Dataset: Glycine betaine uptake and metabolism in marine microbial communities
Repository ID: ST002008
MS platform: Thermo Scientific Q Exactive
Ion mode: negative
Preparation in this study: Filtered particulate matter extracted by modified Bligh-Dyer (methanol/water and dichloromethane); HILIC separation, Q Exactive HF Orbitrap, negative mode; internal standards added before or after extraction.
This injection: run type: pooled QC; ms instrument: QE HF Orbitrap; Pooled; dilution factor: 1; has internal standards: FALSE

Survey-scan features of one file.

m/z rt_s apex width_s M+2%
189.0776 95 2.2e5 6 -
249.9704 95 2.1e5 16 -
122.0350 95 1.7e5 7 -
96.0556 95 1.6e5 9 -
294.9038 95 1.6e5 26 -
96.9687 95 1.4e5 19 -
80.9156 95 9.4e4 7 -
105.0447 96 5.7e5 8 -
65.0134 96 4.0e5 12 -
92.0243 96 4.0e5 7 -
111.0553 96 3.2e5 17 -
150.0665 96 2.3e5 9 -
95.0239 96 1.7e5 10 -
108.0557 96 1.3e5 6 -
120.0556 97 5.3e5 3 -
63.9995 97 1.8e5 7 -
87.0076 97 1.1e5 24 -
138.0663 98 1.6e5 14 -
134.0714 98 1.2e5 6 -
325.1847 98 1.1e5 12 -
228.0588 99 2.0e5 10 -
61.0270 101 3.6e5 20 -
143.9147 101 1.1e5 18 -
140.9647 101 8.9e4 6 -
129.0912 102 1.3e5 16 -
265.1484 104 2.9e5 8 -
311.1692 105 1.9e5 12 -
82.0286 106 6.2e5 6 -
105.0447 106 5.8e5 7 -
131.0354 106 5.1e5 6 -
163.0618 106 4.9e5 6 -
136.0507 106 4.9e5 6 -
186.0780 106 4.8e5 7 -
134.0351 106 4.6e5 7 -
130.0401 106 4.5e5 7 -
133.0510 106 4.4e5 6 -
118.0400 106 4.2e5 6 -
147.0668 106 3.6e5 6 -
81.0446 106 3.3e5 8 -
144.9639 106 2.5e5 6 -
99.0189 106 2.5e5 16 -
96.0556 106 2.0e5 6 -
325.1848 106 1.3e5 12 -
72.0079 107 1.6e5 15 -
87.0076 107 1.2e5 23 -
61.0177 108 2.2e5 9 -
239.1401 108 1.4e5 25 -
251.0960 109 3.9e5 5 -
209.0671 109 1.5e5 5 -
80.9156 109 1.2e5 10 -
112.9846 109 1.1e5 31 -
102.0549 109 1.0e5 6 -
96.9589 110 1.8e5 26 -
239.0674 110 1.1e5 7 -
154.0866 111 9.9e4 9 -
239.1290 112 1.8e5 9 -
138.9096 112 1.3e5 9 -
60.9789 113 2.5e5 27 -
241.1447 113 1.5e5 6 -
247.1706 113 4.0e5 7 -
227.2015 113 2.6e5 12 -
229.1444 113 1.6e5 6 -
118.9915 114 4.7e5 7 -
215.1649 115 2.4e5 6 -
221.1546 115 1.9e5 4 -
180.9575 115 1.5e5 20 -
247.9318 115 1.0e5 8 -
165.9783 116 5.2e5 7 -
60.9778 116 2.0e5 19 -
309.1711 116 1.8e5 6 -
115.0390 117 1.4e5 13 -
201.1492 118 2.1e5 10 -
239.0596 118 1.5e5 7 -
333.2076 119 1.4e5 16 -
146.0238 119 1.3e5 18 -
187.1334 121 4.8e5 9 -
92.0494 121 1.7e5 60 -
182.0090 121 1.2e5 5 -
65.0133 122 6.0e5 6 -
210.0592 122 3.6e5 17 -
68.0130 122 3.2e5 27 -
141.0006 122 2.3e5 9 -
283.6295 122 1.5e5 9 -
185.1542 123 4.0e5 8 -
228.0501 123 2.1e5 18 -
96.9590 123 2.0e5 18 -
283.6374 123 1.6e5 18 -
253.1448 124 3.4e5 8 -
209.1543 124 2.1e5 6 -
217.1443 124 1.8e5 16 -
325.1849 124 1.6e5 16 -
228.0538 124 1.5e5 12 -
157.0512 125 1.7e5 4 -
177.0775 125 1.6e5 6 -
211.2829 125 9.8e4 10 -
157.0116 126 1.3e5 6 -
112.9845 126 1.1e5 9 -
118.9258 126 9.3e4 10 -
165.0402 127 4.5e5 8 -
165.0187 128 2.3e5 10 -
92.0243 129 4.4e5 5 -
95.0240 129 1.9e5 18 -
76.9688 129 1.4e5 12 -
178.9023 129 1.0e5 9 -
231.9744 130 5.0e5 7 -
130.0401 130 2.4e5 14 -
148.0508 130 2.4e5 23 -
235.9847 130 1.6e5 6 -
60.9570 131 2.9e5 14 -
177.0914 131 2.3e5 5 -
185.1177 131 1.4e5 6 -
155.1069 131 1.1e5 7 -
96.0080 131 9.8e4 11 -
164.0346 132 2.0e5 53 -
205.1231 132 1.1e5 6 -
159.1019 132 6.7e5 7 -
121.0509 132 4.4e5 11 -
163.0617 132 2.9e5 20 -
186.0781 132 2.7e5 15 -
159.0669 132 2.6e5 15 -
118.0400 132 2.5e5 9 -
162.0666 132 2.2e5 15 -
122.0349 132 1.6e5 17 -
199.1336 132 1.4e5 7 -
107.0434 133 2.1e5 21 -
228.0464 133 1.9e5 25 -
61.0368 133 1.3e5 14 -
227.1288 134 1.7e5 8 -
145.0511 135 6.7e5 11 -
150.0665 135 2.3e5 17 -
185.0273 135 2.1e5 6 -
124.0507 135 1.8e5 18 -
175.0619 135 1.8e5 9 -
96.9687 135 1.7e5 14 -
239.1402 135 1.4e5 19 -
120.0557 136 4.1e5 20 -
112.9845 136 3.2e5 10 -
201.1128 136 1.4e5 13 -
163.0756 136 1.1e5 10 -
171.0669 137 3.6e5 11 -
336.3276 137 1.3e5 19 -
146.9652 137 1.1e5 10 -
117.0183 137 1.1e5 5 -
215.1650 139 2.0e5 10 -
155.0707 139 1.8e5 8 -
105.9348 139 1.2e5 15 -
351.2183 139 1.1e5 5 -
199.0067 141 2.9e5 6 -
196.0974 141 1.6e5 6 -
60.9565 142 3.6e5 32 -
185.1178 142 2.2e5 13 -
112.9361 142 1.5e5 16 -
168.1023 143 1.0e5 5 -
200.0019 144 2.2e5 8 -
137.0235 144 1.5e5 6 -
100.0393 144 1.1e5 27 -
281.2488 144 8.2e4 4 -
201.0223 145 2.3e5 6 -
228.0428 145 2.2e5 6 -
179.0344 146 3.1e5 6 -
180.0330 146 2.5e5 7 -
268.0960 146 1.5e5 5 -
82.0287 147 5.0e5 5 -
68.0130 147 4.5e5 4 -
133.0511 147 4.2e5 7 -
165.9784 147 3.9e5 7 -
163.0619 147 3.9e5 4 -
171.0666 147 3.3e5 8 -
111.0553 147 3.0e5 6 -
110.0348 147 2.9e5 6 -
130.0401 147 2.6e5 8 -
118.0401 147 2.5e5 6 -
95.0239 147 1.8e5 10 -
114.0186 147 1.7e5 23 -
171.0115 147 2.9e5 8 -
138.0188 147 1.6e5 20 -
325.1860 148 2.4e5 10 -
175.0970 148 2.3e5 16 -
146.0238 148 1.1e5 11 -
173.1177 149 2.6e5 7 -
201.1493 149 2.3e5 6 -
281.1610 150 1.9e5 5 -
129.0547 150 1.8e5 10 -
61.0272 151 2.2e5 5 -
245.1396 151 2.1e5 5 -
148.0698 151 1.4e5 10 -
143.9148 151 1.1e5 10 -
193.0502 152 2.4e5 15 -
99.0189 152 1.4e5 8 -
150.0011 153 6.5e5 14 -
242.1763 153 4.1e5 6 -
139.0061 153 3.6e5 6 -
154.0866 154 3.1e5 8 -
149.0599 154 2.9e5 7 -
63.9995 154 1.7e5 8 -
336.3276 154 1.2e5 16 -
237.1343 155 1.4e5 6 -
171.1020 156 6.2e5 17 -
61.0046 156 2.2e5 19 -
199.0972 157 3.0e5 11 -
